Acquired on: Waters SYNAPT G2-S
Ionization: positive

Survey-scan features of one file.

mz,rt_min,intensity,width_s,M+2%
126.972,5.28,9.9e2,90,-
112.956,5.28,8.9e2,85,-
117.935,5.28,8.5e2,89,-
245.894,5.28,6.6e2,48,-
208.944,5.28,6.4e2,56,-
214.918,5.28,3.8e2,25,-
187.126,5.28,3.1e2,23,-
195.912,5.34,3.2e3,68,-
113.964,5.34,2.3e3,122,-
180.103,5.34,1.6e3,20,-
191.143,5.34,1.5e3,20,-
268.910,5.34,1.4e3,52,-
151.923,5.34,1.0e3,68,-
223.907,5.34,6.4e2,61,-
217.104,5.34,5.2e2,80,-
235.169,5.39,3.5e3,25,-
141.959,5.39,1.1e3,114,-
144.993,5.39,7.9e2,89,-
335.152,5.39,5.0e2,33,-
209.927,5.47,6.2e2,43,-
123.081,5.53,4.1e3,25,-
385.146,5.53,3.6e3,20,-
407.131,5.53,3.5e3,33,-
393.146,5.53,2.6e3,28,-
124.956,5.53,3.6e2,25,-
319.148,5.53,3.5e2,45,-
425.141,5.61,4.9e3,24,-
473.197,5.61,1.7e3,20,-
269.114,5.61,6.9e2,20,-
346.259,5.61,6.5e2,25,-
149.060,5.61,5.8e2,25,-
319.151,5.67,5.0e3,28,-
377.090,5.67,4.8e3,24,-
210.054,5.67,4.7e3,17,-
271.132,5.67,4.6e3,17,-
317.138,5.67,4.4e3,20,-
171.117,5.67,4.4e3,17,-
835.266,5.67,4.1e3,20,-
452.075,5.67,3.8e3,17,-
172.976,5.67,2.8e3,24,-
359.079,5.67,2.6e3,20,-
255.138,5.67,2.1e3,25,-
225.127,5.67,1.9e3,20,-
409.021,5.67,1.6e3,25,-
455.083,5.67,1.1e3,29,-
245.077,5.67,9.4e2,40,-
126.948,5.67,9.4e2,17,-
195.117,5.67,8.7e2,29,-
241.123,5.67,6.1e2,17,-
110.976,5.67,4.4e2,56,-
261.131,5.67,4.3e2,25,-
345.188,5.75,3.4e3,15,-
255.157,5.75,1.5e3,46,-
125.097,5.81,4.9e3,25,-
211.132,5.81,1.8e3,32,-
367.171,5.87,4.2e3,16,-
486.232,5.87,2.9e3,12,-
221.117,5.87,2.8e3,50,-
265.142,5.87,2.5e3,29,-
415.156,5.87,1.8e3,24,-
166.085,5.87,1.3e3,57,-
303.089,5.87,9.4e2,33,-
183.117,5.95,3.3e3,33,-
296.153,5.95,2.8e3,20,-
237.184,5.95,2.5e3,21,-
335.148,5.95,2.1e3,41,-
365.157,5.95,1.1e3,41,-
427.132,5.95,8.6e2,25,-
185.096,5.95,7.4e2,24,-
147.117,6.01,4.8e3,38,-
217.159,6.01,4.7e3,67,-
236.169,6.01,2.4e3,21,-
239.127,6.01,1.4e3,24,-
443.188,6.01,1.2e3,25,-
499.213,6.09,4.2e3,29,-
151.075,6.09,3.4e3,12,-
247.094,6.09,3.3e3,26,-
259.132,6.09,3.2e3,55,-
369.188,6.09,1.9e3,29,-
501.229,6.15,4.4e3,29,-
433.145,6.15,4.1e3,21,-
401.177,6.15,2.8e3,26,-
471.161,6.15,2.6e3,17,-
193.123,6.15,2.3e3,46,-
353.157,6.15,1.5e3,25,-
203.107,6.23,3.5e3,67,-
215.107,6.23,2.1e3,17,-
355.172,6.23,1.5e3,36,-
285.182,6.29,4.4e3,21,-
187.148,6.29,4.2e3,21,-
219.138,6.29,3.3e3,76,-
429.172,6.29,3.2e3,29,-
157.101,6.29,3.2e3,67,-
239.164,6.29,3.1e3,50,-
399.199,6.29,3.1e3,17,-
139.113,6.29,2.7e3,24,-
215.144,6.29,2.6e3,24,-
479.186,6.29,2.4e3,12,-
161.096,6.29,2.2e3,76,-
213.127,6.29,1.8e3,49,-
209.132,6.29,1.7e3,43,-
381.188,6.35,5.0e3,33,-
133.102,6.35,4.6e3,79,-
287.200,6.35,4.5e3,33,-
118.066,6.35,4.5e3,67,-
185.133,6.35,3.9e3,21,-
187.112,6.35,3.5e3,55,-
217.122,6.35,3.1e3,96,-
415.191,6.35,3.0e3,38,-
171.117,6.35,2.8e3,84,-
383.203,6.35,2.7e3,42,-
323.145,6.35,2.6e3,55,-
142.077,6.35,1.6e3,21,-
231.138,6.35,1.5e3,45,-
151.112,6.44,4.3e3,50,-
503.224,6.44,3.8e3,26,-
313.162,6.44,2.7e3,16,-
249.185,6.44,2.7e3,59,-
249.148,6.44,2.4e3,42,-
441.173,6.50,3.6e3,26,-
263.126,6.50,2.5e3,59,-
175.148,6.50,2.4e3,79,-
163.112,6.50,2.3e3,62,-
133.064,6.50,1.8e3,72,-
275.200,6.50,1.7e3,88,-
114.066,6.50,1.5e3,83,-
411.234,6.58,4.2e3,38,-
109.102,6.58,4.1e3,45,-
337.251,6.58,3.2e3,29,-
247.169,6.58,3.1e3,75,-
451.157,6.58,2.7e3,33,-
425.178,6.58,2.3e3,55,-
305.172,6.58,2.2e3,76,-
490.207,6.64,4.1e3,29,-
355.136,6.64,3.6e3,29,-
314.175,6.64,3.2e3,50,-
391.209,6.64,3.2e3,33,-
333.205,6.64,1.5e3,75,-
277.216,6.72,2.8e3,29,-
351.213,6.72,2.0e3,79,-
335.183,6.72,1.9e3,50,-
130.050,6.79,4.7e3,29,-
207.174,6.79,4.6e3,29,-
427.193,6.79,4.3e3,42,-
481.203,6.79,3.7e3,45,-
483.218,6.79,3.6e3,67,-
275.162,6.79,3.2e3,26,-
373.197,6.79,2.9e3,24,-
277.178,6.79,2.8e3,29,-
193.122,6.79,2.7e3,16,-
539.279,6.79,2.7e3,21,-
261.184,6.79,1.6e3,29,-
361.163,6.79,9.9e2,36,-
363.177,6.85,4.0e3,33,-
325.198,6.85,3.0e3,50,-
309.167,6.85,2.7e3,105,-
341.192,6.85,2.6e3,29,-
375.214,6.85,2.3e3,33,-
395.239,6.85,2.1e3,50,-
419.239,6.85,2.0e3,21,-
509.234,6.85,1.4e3,45,-
319.189,6.85,1.4e3,24,-
425.213,6.93,5.0e3,17,-
309.204,6.93,3.9e3,17,-
465.208,6.93,3.8e3,26,-
393.224,6.93,3.4e3,59,-
349.198,6.93,3.3e3,66,-
245.154,6.93,3.3e3,67,-
427.229,6.93,2.8e3,24,-
233.190,6.93,2.7e3,17,-
463.192,6.93,2.3e3,42,-
195.138,6.93,2.1e3,24,-
457.182,6.93,2.0e3,21,-
347.183,6.93,1.9e3,41,-
333.168,6.93,1.7e3,41,-
273.185,6.93,1.5e3,38,-
545.343,6.93,1.0e3,17,-
365.193,6.99,4.7e3,46,-
261.110,6.99,3.7e3,26,-
149.133,6.99,3.2e3,34,-
355.208,6.99,3.0e3,38,-
467.224,6.99,2.5e3,38,-
307.189,6.99,1.9e3,71,-
453.244,6.99,1.8e3,41,-
213.163,7.07,4.2e3,17,-
367.209,7.07,3.0e3,79,-
507.218,7.07,2.2e3,29,-
379.209,7.07,2.0e3,41,-
439.264,7.07,1.7e3,21,-
337.199,7.07,1.5e3,34,-
523.249,7.07,1.4e3,26,-
263.201,7.07,1.4e3,34,-
303.158,7.13,4.3e3,24,-
377.229,7.13,4.0e3,29,-
523.286,7.13,3.8e3,21,-
301.215,7.13,2.8e3,37,-
537.266,7.13,2.6e3,33,-
435.234,7.13,1.9e3,36,-
319.226,7.13,1.3e3,53,-
140.069,7.13,1.1e3,94,-
483.253,7.21,3.3e3,25,-
436.081,7.21,3.2e3,12,-
260.094,7.21,2.8e3,17,-
163.148,7.21,2.5e3,41,-
437.250,7.27,4.8e3,21,-
211.062,7.27,4.6e3,17,-
267.194,7.27,3.0e3,33,-
455.261,7.27,2.7e3,17,-
191.180,7.27,1.9e3,26,-
459.195,7.27,1.9e3,24,-
369.224,7.27,1.9e3,41,-
439.089,7.27,1.8e3,17,-
471.217,7.27,1.3e3,32,-
481.240,7.27,1.3e3,26,-
421.256,7.27,9.7e2,49,-
301.075,7.27,7.3e2,57,-
469.239,7.33,4.8e3,24,-
361.095,7.33,3.3e3,20,-
251.102,7.33,1.5e3,33,-
293.210,7.33,1.2e3,46,-
203.179,7.41,4.8e3,17,-
495.255,7.41,4.0e3,17,-
485.267,7.41,1.4e3,25,-
493.239,7.41,1.3e3,34,-
195.912,7.41,5.4e2,25,-
167.086,7.47,4.9e3,17,-
419.203,7.47,4.7e3,17,-
519.254,7.47,1.9e3,25,-
194.118,7.47,6.1e2,85,-
405.225,7.55,1.6e3,42,-
339.289,7.55,8.4e2,17,-
471.257,7.55,7.4e2,17,-
493.276,7.61,2.5e3,28,-
397.183,7.61,1.2e3,17,-
282.222,7.69,7.3e2,69,-
115.965,7.75,2.7e3,122,-
236.167,7.75,5.6e2,48,-
152.071,7.75,3.7e2,40,-
350.253,7.88,1.6e3,33,-
259.166,7.94,9.5e2,23,-
143.981,7.94,5.5e2,48,-
116.973,7.94,4.8e2,45,-
249.183,8.02,1.7e3,40,-
337.235,8.08,4.1e3,20,-
119.086,8.08,3.3e3,20,-
337.104,8.16,2.4e3,12,-
141.984,8.16,2.3e3,134,-
307.188,8.16,1.9e3,12,-
429.238,8.22,3.7e2,40,-
385.177,8.27,1.0e3,33,-
220.111,8.27,5.0e2,56,-
171.099,8.27,4.4e2,36,-
100.957,8.35,3.7e3,117,-
100.511,8.35,6.9e2,65,-
105.954,8.35,5.2e2,61,-
436.345,8.41,9.0e2,40,-
181.072,8.41,6.8e2,65,-
165.991,8.41,6.4e2,60,-
102.955,8.41,6.1e2,73,-
117.960,8.49,1.1e3,113,-
103.956,8.49,6.1e2,56,-
261.131,8.49,5.4e2,28,-
156.043,8.49,5.3e2,36,-
167.987,8.49,3.8e2,41,-
184.888,8.55,8.2e2,72,-
187.127,8.55,6.0e2,68,-
215.126,8.63,7.1e2,68,-
698.409,8.69,2.6e3,15,-
124.965,8.69,2.3e3,97,-
126.960,8.69,9.4e2,72,-
166.085,8.69,6.9e2,20,-
601.005,8.74,4.1e3,15,-
658.382,8.74,2.8e3,37,-
351.098,8.83,2.7e3,17,-
133.087,8.83,2.3e3,25,-
177.113,8.83,1.7e3,34,-
221.139,8.83,1.6e3,29,-
570.667,8.97,2.4e3,17,-
569.313,8.97,1.5e3,32,-
756.449,9.03,2.6e3,29,-
517.294,9.03,1.9e3,37,-
712.429,9.11,3.6e3,20,-
624.374,9.11,2.7e3,29,-
580.348,9.11,2.2e3,20,-
523.302,9.17,3.7e3,24,-
536.323,9.17,2.0e3,15,-
550.429,9.17,1.7e3,20,-
363.250,9.22,4.1e3,12,-
448.272,9.22,2.0e3,20,-
757.451,9.22,1.6e3,20,-
713.421,9.22,1.5e3,20,-
336.128,9.22,1.0e3,17,-
174.126,9.22,7.4e2,20,-
313.214,9.30,1.2e3,33,-
692.493,9.30,1.0e3,17,-
343.131,9.30,9.7e2,32,-
152.022,9.30,7.7e2,90,-
400.217,9.30,5.7e2,13,-
313.234,9.30,5.2e2,89,-
575.413,9.30,4.5e2,21,-
118.066,9.30,4.2e2,60,-
402.354,9.30,3.3e2,17,-
311.126,9.36,2.7e3,20,-
327.099,9.36,1.0e3,21,-
305.246,9.36,1.0e3,25,-
531.386,9.36,8.5e2,24,-
427.133,9.36,6.5e2,52,-
181.072,9.36,5.5e2,33,-
359.105,9.36,5.3e2,25,-
430.390,9.36,5.0e2,50,-
621.271,9.36,3.6e2,17,-
385.291,9.44,3.6e3,17,-
429.317,9.44,2.5e3,13,-
473.345,9.44,8.4e2,17,-
337.104,9.44,7.9e2,93,-
449.196,9.44,6.8e2,56,-
395.238,9.44,6.8e2,45,-
229.155,9.44,5.4e2,80,-
365.105,9.44,4.0e2,50,-
267.097,9.44,3.4e2,45,-
517.372,9.44,3.0e2,20,-
487.359,9.50,1.6e3,37,-
350.084,9.50,1.6e3,48,-
226.159,9.50,7.5e2,92,-
132.078,9.50,7.0e2,96,-
289.154,9.50,6.9e2,41,-
443.107,9.50,6.6e2,50,-
162.112,9.50,5.3e2,25,-
332.329,9.50,5.2e2,81,-
533.220,9.50,5.1e2,73,-
664.518,9.50,4.8e2,20,-
258.280,9.50,3.7e2,132,-
138.055,9.50,3.6e2,40,-
327.229,9.58,4.2e3,20,-
373.233,9.58,2.4e3,15,-
200.863,9.58,1.4e3,85,-
372.066,9.58,1.2e3,53,-
388.040,9.58,1.1e3,60,-
319.261,9.58,9.1e2,15,-
152.070,9.58,7.3e2,68,-
366.058,9.58,7.2e2,81,-
160.097,9.58,7.2e2,57,-
382.317,9.58,7.2e2,129,-
251.101,9.58,6.0e2,49,-
284.816,9.58,5.6e2,28,-
445.168,9.58,5.5e2,52,-
239.089,9.58,4.7e2,157,-
164.930,9.58,4.5e2,40,-
377.178,9.58,4.4e2,40,-
187.144,9.58,4.2e2,73,-
141.066,9.58,4.1e2,89,-
275.991,9.58,4.1e2,32,-
547.359,9.58,4.0e2,24,-
180.904,9.58,3.7e2,48,-
665.297,9.58,3.6e2,17,-
243.884,9.58,3.4e2,50,-
174.053,9.58,3.2e2,37,-
414.213,9.58,3.0e2,32,-
192.113,9.58,2.9e2,32,-
130.087,9.58,2.8e2,25,-
352.101,9.58,2.5e2,28,-
371.255,9.64,3.0e3,20,-
425.286,9.64,2.2e3,12,-
114.067,9.64,2.1e3,88,-
353.208,9.64,2.0e3,17,-
184.889,9.64,1.8e3,77,-
185.115,9.64,1.0e3,53,-
220.112,9.64,7.0e2,80,-
303.104,9.64,5.4e2,65,-
258.822,9.64,5.2e2,40,-
421.237,9.64,4.5e2,37,-
503.333,9.64,4.3e2,25,-
271.149,9.64,4.1e2,32,-
489.193,9.64,4.0e2,53,-
274.097,9.64,4.0e2,48,-
404.013,9.64,3.3e2,24,-
313.162,9.64,2.8e2,80,-
165.070,9.64,2.4e2,24,-
282.279,9.70,4.4e3,20,-
443.333,9.70,4.1e3,32,-
166.084,9.70,2.4e3,128,-
207.110,9.70,9.8e2,85,-
427.305,9.70,7.0e2,32,-
232.898,9.70,6.4e2,28,-
216.923,9.70,5.8e2,84,-
136.022,9.70,5.3e2,81,-
247.167,9.70,4.9e2,127,-
236.999,9.70,4.8e2,40,-
281.076,9.70,3.6e2,41,-
577.248,9.70,3.1e2,53,-
187.126,9.78,1.2e3,132,-
167.087,9.78,9.2e2,53,-
369.259,9.78,8.3e2,17,-
427.300,9.78,8.1e2,28,-
136.049,9.78,6.3e2,113,-
232.811,9.78,5.4e2,69,-
705.131,9.78,5.2e2,65,-
352.897,9.78,5.1e2,63,-
284.825,9.78,3.7e2,25,-
352.810,9.78,3.7e2,68,-
